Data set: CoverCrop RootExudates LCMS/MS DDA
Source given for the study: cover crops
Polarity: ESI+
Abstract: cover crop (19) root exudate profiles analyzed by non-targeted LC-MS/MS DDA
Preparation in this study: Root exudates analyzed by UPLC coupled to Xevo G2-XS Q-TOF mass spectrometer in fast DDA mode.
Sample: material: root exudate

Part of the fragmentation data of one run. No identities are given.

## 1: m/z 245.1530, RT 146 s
strong (>30%): 99.0478 100.1092 100.1174 128.0726 228.1617
medium (5-30%): 85.0284 111.0414 111.0472 112.1166 121.9611 133.0442 146.0755 157.0919 172.0854 182.1171 182.1544 183.1576 211.0859

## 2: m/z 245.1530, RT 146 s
strong (>30%): 99.0477 146.0803 228.1596
medium (5-30%): 77.0395 83.0886 84.0446 100.1091 100.1158 101.0600 101.0829 101.1203 128.0687 130.0087 140.1129 168.1448 199.0607 210.1525 228.1699

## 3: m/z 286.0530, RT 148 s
strong (>30%): 240.0797
medium (5-30%): 74.0258 110.0680 116.0682 138.0255 186.0784 188.0871 203.9970 213.0634 222.0560 222.0660 222.0754 227.9346 240.0438 240.2704 241.0784 241.0891
weak (<5%): 96.0777

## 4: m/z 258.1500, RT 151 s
strong (>30%): 114.0914
medium (5-30%): 96.0799 100.0740 100.0787 111.0420 128.0797 178.1252 213.1665
weak (<5%): 95.0894 97.0670 110.0627 111.0509 115.0957 184.1225 206.1117 206.1178 258.1485

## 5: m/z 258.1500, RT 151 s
strong (>30%): 114.0904 114.0968
medium (5-30%): 72.0826 96.0765 96.0826 97.0672 100.0767 100.0833 101.0874 111.0447 111.0546 178.1208 206.1149 206.1285 213.1822
weak (<5%): 83.0869 180.1409 240.1489

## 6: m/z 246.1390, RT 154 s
strong (>30%): 99.0447 228.1600
medium (5-30%): 128.0720 146.0824 229.1660
weak (<5%): 72.0435 83.0827 83.0878 84.0480 112.1177 210.1509

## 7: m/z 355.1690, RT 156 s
strong (>30%): 151.0376 151.0481 225.0742
medium (5-30%): 115.0899 123.0432 166.8721 168.0325 179.0173 180.1302 194.1192 225.0841 226.0756 253.0398 256.8807 268.9622 295.1657 296.1317 296.1479

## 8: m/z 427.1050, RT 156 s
strong (>30%): 204.0359 265.0711 265.0845 302.1756 367.1020
medium (5-30%): 70.0675 126.0565 136.0438 140.0658 142.0335 205.0616 310.9947 343.0780 355.1985 367.0753 368.1252 384.1228 410.1133

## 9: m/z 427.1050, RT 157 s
strong (>30%): 205.0453 265.0789 367.0936 367.1150
medium (5-30%): 190.1267 201.0693 205.0552 219.0296 226.0028 253.0359 254.1241 269.0396 270.0424 335.0762 336.0911 365.1244 368.1088 370.1029

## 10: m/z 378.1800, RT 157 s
strong (>30%): 210.1472 228.1602
medium (5-30%): 116.0728 139.1140 167.1346 177.0653 190.0592 196.1409 201.1569 210.1588 228.1041 231.9819 243.0323 279.0979 288.1071 315.9850 360.2018 361.2013

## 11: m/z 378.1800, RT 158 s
strong (>30%): 214.1485 228.1597 360.2029
medium (5-30%): 136.0704 151.0847 152.0368 175.0390 210.1521 217.0607 217.1014 242.9203 245.0069 279.1023 304.1602 318.1403 331.1162 350.1515 360.2167

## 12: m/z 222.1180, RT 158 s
strong (>30%): 162.1299
medium (5-30%): 121.0905 146.0990 160.1131 163.1313 164.1006 164.1071 204.1366 204.1461
weak (<5%): 69.0482 91.0632 106.0692 147.1087 148.1124 162.1097 165.1094 171.1006 187.1324

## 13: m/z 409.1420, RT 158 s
strong (>30%): 175.0983 221.0926 228.0637 266.1995 292.1648
medium (5-30%): 131.0483 153.0967 166.0867 204.1046 228.1572 237.1167 259.0933 266.0766 278.1053 288.1260 351.2217 363.1579 391.2147

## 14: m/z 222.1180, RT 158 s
strong (>30%): 162.1279
medium (5-30%): 121.0862 121.0940 122.0971 146.1085 160.1109 160.1185 161.1217 163.1309 164.1090 204.1427
weak (<5%): 91.0523 122.0289 145.0897 146.0971 147.1031 147.1117 162.0936

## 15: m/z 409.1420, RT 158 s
strong (>30%): 107.0510 120.0805 132.9912 187.0995 199.1105 200.0636 201.0724 227.0797 237.1277 245.0762 246.0801 251.0574 263.0858 268.0948 276.0266 318.0677 329.0687 337.1901

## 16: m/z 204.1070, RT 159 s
strong (>30%): 146.0970 160.1148 162.1260
medium (5-30%): 120.0779 121.0875 122.0696 130.0643 132.0903 134.0984 142.0650 145.0807 145.0914 146.0607 147.1056 161.1252 162.1376 163.1342 173.0742

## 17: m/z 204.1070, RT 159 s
strong (>30%): 160.1149 162.1298
medium (5-30%): 121.0903 145.0837 145.0902 146.0960 147.1010 147.1110 161.1177 163.1344
weak (<5%): 80.0547 94.9996 119.0519 120.0803 131.0718 132.0801 176.1161 188.0368

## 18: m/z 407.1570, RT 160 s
strong (>30%): 96.0749 109.0220 129.1032 144.0791 156.0736 172.1095 183.0554 193.1428 195.0808 218.9610 222.1041 235.0895 241.0004 253.0190 260.1115 273.8024 367.0307 371.1285

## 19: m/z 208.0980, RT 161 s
strong (>30%): 84.9588 84.9665
medium (5-30%): 108.0450 109.0416 120.9561 121.0895 122.9785 127.0582 162.1278 193.0597
weak (<5%): 107.0764 120.0790 121.0836 134.1015 135.0766 135.1172 136.0450 150.0847

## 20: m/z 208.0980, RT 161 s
strong (>30%): 84.9597 84.9650
medium (5-30%): 81.0504 95.0706 104.9640 107.0741 108.0439 162.1274
weak (<5%): 77.0510 91.0579 121.0870 132.0486 146.1058 148.0752 163.1272 166.0818 166.9726 180.0258

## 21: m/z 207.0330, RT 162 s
strong (>30%): 84.9607
medium (5-30%): 108.0425 108.0484 120.9570 148.1178 162.1270 163.0554 193.1122
weak (<5%): 65.0400 105.0696 118.0692 134.1052 135.1063 137.0965 147.1078 162.0911 163.1387 192.0964

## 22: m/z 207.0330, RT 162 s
strong (>30%): 84.9607
medium (5-30%): 84.9677 107.0730 120.9593 133.0467 149.0258 149.0591 162.1257 162.1330
weak (<5%): 83.0863 126.0726 132.0457 144.0806 148.0869 150.0856 162.1417 163.1371 190.0051

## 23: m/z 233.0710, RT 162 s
strong (>30%): 99.0093 219.9137
medium (5-30%): 94.0654 100.0117 120.0813 122.0657 128.0523 130.9263 134.1018 135.0222 136.9624 151.0086 152.0654 152.0772 163.9961 176.0904 202.1414 215.0520

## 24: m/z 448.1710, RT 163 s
strong (>30%): 259.1223
medium (5-30%): 112.1166 129.0747 198.1017 255.0854 260.1139 260.1347 274.9885 275.1707 277.1291 284.1119 284.1247 288.0049 319.1530 341.0023 406.1991 431.1735 433.0016

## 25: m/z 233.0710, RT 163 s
strong (>30%): 99.0097 152.0727
medium (5-30%): 99.0170 106.0634 108.0439 111.0543 115.0165 133.0655 140.9108 152.0639 154.9620 157.0528 160.1086 161.1209 172.1176 175.0673 176.1090 187.0951

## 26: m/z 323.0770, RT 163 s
strong (>30%): 189.0427 233.0700
medium (5-30%): 55.0213 84.0822 100.9962 122.0926 135.9649 145.0240 152.1007 162.0405 165.0941 171.9979 231.0527 247.1344 247.1448 250.0680 277.0929 277.1055

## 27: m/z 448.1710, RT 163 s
strong (>30%): 259.1214 284.1159
medium (5-30%): 230.0953 260.1228 285.1046 285.1149 287.0897 301.1495 302.1371 319.1156 319.1483 386.1687 406.1783 431.1510
weak (<5%): 116.0727 267.1439 279.1330 294.1114

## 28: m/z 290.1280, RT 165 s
strong (>30%): 111.0444 128.0688 254.1403 272.1476
medium (5-30%): 83.0850 96.0444 96.0493 97.0533 112.0541 115.0091 144.0462 154.0543 172.0619 172.0691 183.0625 185.0774 190.0688 254.1330

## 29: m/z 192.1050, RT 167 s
strong (>30%): 121.0900 134.0979
medium (5-30%): 67.0232 68.9865 92.0313 93.0585 107.0840 120.0465 122.0925 122.1057 131.0686 132.0845 133.0570 134.0612 135.1008 144.0330 159.0892 174.1281

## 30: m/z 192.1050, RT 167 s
strong (>30%): 121.0863 134.0964
medium (5-30%): 68.9842 106.0638 106.0704 107.0532 110.0105 121.0779 121.0958 122.0955 122.1099 134.1075 135.1002 159.1069 161.0642 175.0237 177.0432 177.1180
